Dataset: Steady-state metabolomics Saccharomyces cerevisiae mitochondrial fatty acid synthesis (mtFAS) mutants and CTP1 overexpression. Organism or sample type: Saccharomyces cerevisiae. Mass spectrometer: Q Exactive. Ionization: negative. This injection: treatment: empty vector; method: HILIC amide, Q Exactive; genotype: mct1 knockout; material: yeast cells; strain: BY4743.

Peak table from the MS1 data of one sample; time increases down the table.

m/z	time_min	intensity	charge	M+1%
582.270	2.07	3.8e6	1	32
243.196	2.07	1.2e7	1	20
285.207	2.07	7.3e6	1	18
213.150	2.07	6.3e6	-	-
459.312	2.07	4.5e6	-	-
715.512	2.07	2.9e6	1	30
134.895	2.08	3.5e6	-	-
714.508	2.08	5.5e6	-	-
443.317	2.08	4.9e6	-	-
235.088	2.08	4.5e6	-	-
450.263	2.08	3.2e6	-	-
137.061	2.08	3.1e6	-	-
199.134	2.08	2.9e6	-	-
211.098	2.08	2.8e6	-	-
457.332	2.09	1.6e7	1	36
433.307	2.09	5.2e6	1	29
807.503	2.10	9.9e6	-	-
443.171	2.10	6.1e6	1	25
121.030	2.10	5.6e6	-	-
211.088	2.10	5.3e6	-	-
445.187	2.10	5.0e6	-	-
835.535	2.10	3.7e6	-	-
167.062	2.10	1.3e7	1	11
302.985	2.10	1.3e7	-	-
150.989	2.10	4.8e6	-	-
172.041	2.10	3.5e6	-	-
197.031	2.10	3.1e6	-	-
303.984	2.10	2.7e6	-	-
173.083	2.11	8.9e6	1	11
183.068	2.11	8.2e6	-	-
121.041	2.11	5.6e6	-	-
82.041	2.11	4.7e6	-	-
108.057	2.11	4.2e6	-	-
805.488	2.11	4.1e6	-	-
215.094	2.11	2.8e6	-	-
82.030	2.11	6.7e6	-	-
808.507	2.11	4.8e6	-	-
105.046	2.11	1.7e7	1	7
144.057	2.11	1.4e7	1	10
124.052	2.11	1.3e7	-	-
